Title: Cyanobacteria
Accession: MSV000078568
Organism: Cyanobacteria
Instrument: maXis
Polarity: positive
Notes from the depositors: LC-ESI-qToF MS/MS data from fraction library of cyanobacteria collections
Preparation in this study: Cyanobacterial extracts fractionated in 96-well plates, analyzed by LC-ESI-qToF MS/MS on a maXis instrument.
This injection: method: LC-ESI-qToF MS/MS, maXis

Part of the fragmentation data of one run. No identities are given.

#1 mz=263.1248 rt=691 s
126.8976 7
136.0520 6
162.9292 8
173.0819 6
180.9541 6
180.9889 7
181.9917 8
201.8484 6
205.0905 8
242.8699 7
261.0304 9
261.1299 72
263.1251 100

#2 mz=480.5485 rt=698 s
158.0076 6
174.0046 6
184.8839 6
190.9323 6
228.2688 7
247.2137 7
256.2765 5
285.0214 5
319.1505 7
439.1323 4
441.1167 4
441.2903 9
462.5176 6
477.0462 6
478.3077 6
478.3643 5
480.5496 100

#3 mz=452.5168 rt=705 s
95.0868 3
128.1513 3
144.9780 4
158.9582 4
187.0358 3
200.9495 5
226.9546 3
242.2877 5
243.9322 4
259.0331 3
261.0221 5
263.1625 3
294.8109 3
315.0176 3
320.8697 4
354.8111 4
377.2208 3
382.8077 4
385.1712 3
385.3821 4
386.9192 3
413.2625 3
430.9092 4
449.4695 4
450.3645 4
450.7510 2
450.9011 3
452.5189 100

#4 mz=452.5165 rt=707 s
171.1156 3
176.0057 3
184.8947 3
187.0271 3
189.0887 3
213.0179 3
214.2689 3
216.9165 3
216.9429 3
226.9495 7
246.9322 3
259.0400 4
260.0308 3
261.0129 3
261.0316 4
294.9345 3
320.8881 4
337.8820 3
363.9157 3
385.2422 3
413.2669 3
428.3440 3
430.9325 4
441.6896 3
450.1736 3
450.2434 4
450.9948 3
452.5190 100

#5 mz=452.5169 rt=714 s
156.0776 7
187.0421 6
190.9933 9
216.9298 9
226.2491 6
226.9531 7
228.2675 8
232.9044 7
271.8911 7
282.3199 6
299.3060 8
306.8142 8
356.7386 9
362.9189 7
413.2772 8
450.2323 9
452.5196 100

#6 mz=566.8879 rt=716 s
158.9629 65
159.9731 8
163.1505 8
167.1430 7
226.7553 9
226.9509 100
227.9542 21
228.9574 7
241.1282 9
282.3219 9
294.9390 32
311.2050 7
355.2515 8
362.9269 64
363.9312 11
364.9350 8
403.3906 8
403.9384 8
430.9124 32
431.9223 13
488.4302 7
498.9082 8
510.5639 19
522.5773 7
533.3288 10
550.4009 7
564.3090 7
564.6099 8

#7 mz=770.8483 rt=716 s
141.1886 6
158.9655 16
226.9530 100
226.9951 6
227.9534 14
235.1301 6
263.1249 7
287.0284 6
294.9354 6
342.0738 6
353.2399 6
362.9239 25
397.2303 6
420.8321 6
428.9098 6
430.9150 46
494.9265 7
498.8996 45
500.9131 7
515.8835 6
566.8900 32
634.8762 24
699.6583 6
702.8771 15
703.8730 10
707.4868 7
722.5051 7
727.6768 6

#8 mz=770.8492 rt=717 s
158.9640 29
163.0182 8
194.9968 10
226.9527 100
228.9590 8
236.2115 8
294.9358 11
300.9160 8
320.8674 7
327.1763 9
362.9283 23
364.8055 8
430.9173 38
431.9527 8
443.2899 8
453.0523 9
477.3255 9
494.5608 9
496.3529 7
498.9009 47
499.9102 9
566.8949 23
567.8933 10
634.8793 27
635.8896 11
699.6445 9
700.6894 8
702.8585 10

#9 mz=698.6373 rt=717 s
146.1119 9
158.9637 36
198.9802 8
217.1075 7
226.9506 100
227.9570 10
243.9394 8
294.9365 17
317.9399 8
356.9037 7
361.0593 8
362.9254 39
363.9317 8
390.1298 7
430.9133 69
498.9056 20
560.8718 7
566.8881 12
567.0162 8
598.3862 9
635.8746 7
690.5060 10
694.3501 7
695.5218 10
696.5291 8
698.6376 66

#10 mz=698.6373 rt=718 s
158.9646 19
224.8884 5
226.9525 84
238.1360 6
243.9234 5
263.1243 9
275.2019 5
294.9447 5
301.2125 6
335.2859 5
362.9241 33
378.8934 5
394.2440 5
422.8872 6
430.9130 87
475.3569 5
488.8250 5
488.8690 9
490.7013 6
498.9039 12
523.4866 5
547.8996 6
566.8925 25
624.7904 7
634.8791 10
654.9708 5
695.5887 5
698.6394 100

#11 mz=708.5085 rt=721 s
158.9573 9
184.8839 10
226.9527 12
243.9295 8
290.9184 10
362.9199 9
381.9833 8
383.1486 15
391.2895 9
439.1989 23
492.5414 8
495.2648 100
496.2688 59
496.9240 9
497.2701 14
551.3283 32
552.3317 17
553.3331 9
561.6204 8
607.3871 9
608.3955 15
621.8783 9
663.4538 29
664.4557 42
704.4514 12
706.4053 9
706.4659 11
708.5068 55

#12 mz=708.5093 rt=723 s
226.9555 4
242.9205 4
301.1815 4
376.9164 5
383.1374 7
385.1527 4
400.8674 4
430.9145 4
439.2041 25
440.2007 9
442.2088 4
495.0362 4
495.2641 100
496.2675 38
497.2712 14
498.2919 4
551.3248 61
552.3315 27
552.3861 4
553.3323 6
575.1391 4
607.3950 24
608.3934 12
610.1813 4
663.4514 70
664.4597 44
665.4568 7
708.5088 80

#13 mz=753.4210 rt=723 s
135.1180 3
158.9666 6
174.9433 3
226.9547 3
271.0019 4
279.9704 3
280.2269 4
294.9279 5
362.9254 6
388.8763 3
515.9018 4
517.9324 3
641.1091 3
683.6448 3
685.3098 3
685.4379 100
685.5664 4
685.6289 3
685.7280 3
686.1658 7
686.4377 56
687.0472 3
687.4435 13
688.4213 4
690.1286 3
726.4703 7
750.6799 4
753.4195 15

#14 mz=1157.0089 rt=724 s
158.9685 3
174.9301 3
218.9205 3
226.9487 14
227.0816 2
243.9608 3
294.9313 4
311.9070 2
386.3528 2
421.8853 3
430.9118 5
491.3930 3
493.2355 2
494.5661 100
495.5679 34
496.5717 8
497.3815 2
498.9055 5
498.9630 3
686.4359 5
770.9178 2
799.8934 2
849.7141 2
1008.8448 3
1088.2305 3
1153.8765 2
1154.8534 2
1157.0203 6

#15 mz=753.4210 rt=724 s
94.0650 2
174.9301 2
226.9537 2
268.1295 2
326.2153 2
369.9855 2
439.1941 2
454.2768 1
510.8678 1
551.3293 2
644.0756 2
684.4065 2
685.4338 100
686.2610 2
686.4372 61
686.6036 2
687.4390 13
688.1848 1
688.4373 3
691.9073 1
701.1582 1
703.4514 2
704.4380 1
709.3683 2
726.4635 5
727.4580 3
751.5220 1
753.4247 15

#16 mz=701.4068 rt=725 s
158.9630 33
226.9488 57
227.9552 12
228.9479 6
263.0828 6
275.1656 8
294.9377 13
362.9269 27
363.9273 9
430.9131 55
431.9278 11
498.9027 18
566.8825 28
634.8896 6
664.9156 7
685.4348 10
686.2647 7
687.4506 6
698.6447 28
698.9627 6
699.0017 8
699.5080 6
699.5713 6
699.6478 12
701.4054 100

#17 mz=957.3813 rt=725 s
158.9641 21
160.9661 5
226.9518 100
228.9539 5
239.2369 7
243.9359 5
289.2914 6
291.1266 6
291.1616 5
291.2173 5
293.1089 6
293.1523 6
294.9378 46
298.0911 5
299.1367 5
352.8917 5
362.9294 6
420.8924 5
490.8734 6
592.2617 5
685.4363 26
686.4342 10
686.5254 5
687.4464 5
694.5327 6
821.3940 8
915.3183 8
957.3826 5

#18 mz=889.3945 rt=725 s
74.9124 4
158.9637 29
181.0905 4
214.1350 5
223.1666 5
224.1608 4
225.1409 4
226.1516 5
226.9516 100
227.1472 4
227.9522 8
228.1475 4
229.1040 4
229.1407 4
382.2948 6
487.3652 4
534.4497 4
609.2670 4
609.8911 5
614.8853 4
685.4249 14
686.4468 9
753.4392 4
821.7117 5
840.4161 4
851.8735 5
855.6885 4
889.3917 6

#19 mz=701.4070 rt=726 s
158.9647 10
226.9504 36
227.9592 7
254.9149 5
294.9348 5
324.7146 5
362.9271 12
430.9145 47
431.9199 9
435.0062 5
439.2089 5
496.2636 5
498.8963 12
498.9763 5
499.9110 5
566.8544 5
566.8926 8
567.9306 6
603.4498 5
633.4420 6
685.4468 12
687.4229 5
698.6455 17
699.4300 5
699.5248 5
699.5800 6
699.6437 9
701.4097 100

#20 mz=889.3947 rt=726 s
158.9628 35
160.9687 8
181.0879 5
184.8840 4
225.1334 5
226.9517 100
227.1400 3
227.1543 4
227.9523 4
228.2647 4
228.9547 4
229.0685 3
229.1347 5
229.1705 3
270.9822 4
434.8858 4
685.4298 12
686.4382 11
687.1464 4
687.4314 3
754.4249 3
777.1251 5
820.5257 4
821.6575 4
868.6835 4

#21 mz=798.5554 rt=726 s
121.0902 5
129.1020 5
130.1579 7
133.0748 6
134.1250 5
134.1504 6
136.0729 5
136.1124 100
137.1123 26
138.1143 6
158.9637 8
226.9533 15
253.0847 5
268.9580 6
491.2484 5
498.9008 19
524.8311 6
661.7991 5
663.4449 7
685.4235 12
686.4316 12
687.4333 8
733.5124 5
794.5087 5
795.4359 5
795.4976 6
795.5425 9
796.6656 6

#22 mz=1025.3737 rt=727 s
158.9646 32
163.1502 7
182.8922 6
184.9842 6
226.9511 100
233.1136 6
252.8766 7
360.2462 6
361.2093 8
361.2245 6
361.2318 11
362.9267 74
363.9327 13
364.9350 10
366.2510 6
367.0742 6
369.2548 9
379.9131 6
446.3536 6
509.2812 6
531.2202 7
664.4694 6
685.4303 15
686.4657 11
892.6536 6
962.7429 6
1023.7454 9
1025.3676 8

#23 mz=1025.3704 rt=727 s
123.9443 5
158.9642 15
226.9512 71
226.9862 6
228.9632 7
241.1928 7
244.9443 5
252.8727 6
294.9424 7
295.1606 6
336.9323 6
339.3401 6
358.3691 10
362.1983 6
362.2405 5
362.9259 100
363.1838 6
363.2149 6
363.9291 7
365.1320 16
368.4255 6
369.2710 10
685.4276 8
686.4255 6
699.5093 7
954.8365 6
960.7189 7
1023.7722 6

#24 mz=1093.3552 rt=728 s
158.9635 16
226.9508 97
227.9569 10
252.8810 5
294.9402 20
362.9240 24
363.9352 6
377.2645 6
379.8978 5
422.2617 6
426.4766 5
427.2249 5
427.2991 6
429.2555 5
430.9121 100
431.1704 6
431.9296 17
432.9129 5
434.2885 5
434.3715 5
438.5045 6
677.3577 5
683.0001 7
685.4344 13
686.4373 8
753.3907 5
821.0222 5
959.7506 5

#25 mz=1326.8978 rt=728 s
226.9516 9
362.9290 29
424.0714 8
426.4807 8
430.9253 10
456.8344 9
495.2578 20
496.2461 8
525.8207 9
551.3276 39
552.3457 24
553.3645 13
605.2947 9
607.3893 73
607.5002 9
608.3895 60
609.3937 14
636.2104 8
663.4516 100
663.5280 8
664.4506 58
665.4540 17
666.4721 9
666.8115 9
667.3459 9
685.4545 10
996.8197 8
1326.8933 22

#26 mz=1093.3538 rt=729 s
90.9789 8
158.9627 7
226.9518 100
227.9482 6
235.1414 7
256.9650 7
294.9379 9
341.9363 6
362.9273 11
420.8836 6
427.2845 9
429.3080 8
430.1993 6
430.4511 6
430.9126 84
431.9115 9
432.9157 9
433.2056 8
433.2802 6
438.4951 7
481.8702 6
566.8960 6
685.3671 7
685.4288 6
687.4529 9
766.0721 7
1035.7222 6
1093.3541 7

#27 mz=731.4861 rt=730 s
158.9622 1
226.9518 3
294.9344 1
362.9242 1
430.9107 2
495.2708 1
637.2740 1
648.4363 1
685.4332 7
686.4380 100
687.4407 68
688.4454 19
689.4466 4
704.4333 2
705.4623 2
727.4626 2
728.0210 1
728.4693 2
731.4789 1

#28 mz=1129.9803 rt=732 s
156.9835 6
158.9632 5
193.1165 6
226.9531 15
297.0093 5
345.7193 5
388.8483 5
423.2226 5
430.9234 8
446.8872 9
465.3082 5
465.5229 6
466.5334 100
467.5356 33
551.3399 6
552.5304 6
592.2708 5
663.4614 8
685.4396 7
686.4413 9
736.8627 6
794.5015 5
990.7945 5
999.7609 5
1042.8063 6
1084.7788 6
1092.8102 5
1129.9796 8

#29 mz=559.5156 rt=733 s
158.9699 7
184.8921 6
216.9226 13
289.1458 6
331.8399 6
352.8930 5
353.0446 6
354.8981 7
362.9228 10
420.8433 6
422.9037 7
426.1392 6
430.9474 9
447.2243 5
490.1554 6
495.0050 5
519.0016 6
557.1017 6
557.4564 8
559.5148 100

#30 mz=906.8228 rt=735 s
158.9615 15
226.9516 100
245.0963 7
249.1507 6
294.9367 17
295.9501 7
301.1705 6
362.9265 15
386.2502 6
410.7575 7
430.9141 9
432.2367 6
495.5695 7
498.8997 8
566.8925 16
571.4637 7
581.2013 10
632.2509 10
634.8729 26
635.8823 10
702.8625 21
770.8519 20
771.8393 10
802.9003 8
809.3707 6
822.5776 7
903.7582 7
906.8282 7

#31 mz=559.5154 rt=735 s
158.9608 8
195.1657 6
218.9200 5
230.9333 6
232.9247 6
306.1857 6
339.3538 5
352.8046 5
352.9072 5
354.9050 6
362.9422 7
381.9283 5
489.3875 5
557.0866 3
557.4202 7
559.5160 100

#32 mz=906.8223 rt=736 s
158.9639 21
226.9506 100
240.1595 7
243.9478 9
245.1367 11
249.1461 13
249.1888 7
294.9375 18
353.9045 8
362.9315 29
388.8557 7
430.9147 16
465.2261 7
494.5717 10
498.9001 14
548.3785 7
566.8930 19
581.2108 9
608.2443 7
631.2582 13
632.2388 8
634.8765 23
635.8745 8
685.4490 8
702.8602 15
770.8400 31
838.8323 9
904.4763 7

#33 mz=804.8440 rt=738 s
100.1145 3
144.1102 3
146.0373 3
146.1174 100
147.1217 12
226.9524 24
227.9557 3
243.9455 4
294.9325 6
362.9253 11
364.9802 3
430.9138 10
467.5228 3
486.8211 3
498.8952 9
500.9129 3
503.4280 3
551.6384 3
566.8851 5
634.8868 6
685.4211 4
703.8538 3
725.2781 3
764.5160 3
770.8567 3
783.8314 4
801.7048 3
802.9141 3

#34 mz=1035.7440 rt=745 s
158.9660 4
163.1579 4
216.9233 4
225.2260 4
226.9521 23
227.9583 4
357.1403 4
362.9258 8
365.2729 4
430.9085 9
467.5484 4
494.5683 7
542.7365 4
558.8181 4
702.6605 4
757.5307 6
760.5405 5
770.8582 4
779.5109 4
868.8094 4
873.8619 3
882.3724 3
898.8071 5
908.7815 4
928.7559 4
932.7574 3
1032.7629 4
1035.7444 100

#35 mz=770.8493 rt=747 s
79.9559 6
90.9797 7
107.9677 6
108.0794 11
158.9624 27
195.0191 7
226.9521 100
227.9496 7
228.9596 6
264.2754 6
289.9354 6
294.9352 11
362.9225 26
430.9121 34
495.5773 6
498.7148 6
498.9022 32
499.9075 14
500.9099 6
502.9716 6
519.8646 8
566.8887 33
623.7971 5
634.8777 16
638.9550 6
702.8601 12
767.8092 6
768.7015 6

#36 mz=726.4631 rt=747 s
158.9666 1
226.9505 4
252.2719 1
265.2891 2
320.8568 1
362.9301 1
424.9083 2
521.8632 2
560.7872 1
592.8134 2
594.0466 1
660.7867 1
672.2141 2
677.9801 2
678.8873 1
684.1559 1
685.4360 100
686.2888 1
686.4384 48
687.0587 1
687.4444 14
688.4398 2
696.5094 1
704.4426 2
717.6713 1
722.5636 1
724.6481 1
726.4572 2

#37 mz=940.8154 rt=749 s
158.9620 9
226.9512 100
227.9609 9
294.9431 12
362.9242 18
397.2805 9
430.9116 18
437.1451 8
463.8666 8
497.2875 8
499.9051 9
566.6450 12
566.8925 16
566.9577 9
634.8708 19
661.3680 9
701.7573 13
702.8552 18
739.5035 9
770.8405 17
803.8091 8
840.8305 8
898.7219 8
906.3455 11
906.8263 9
920.7468 8
921.2904 9
937.5735 12
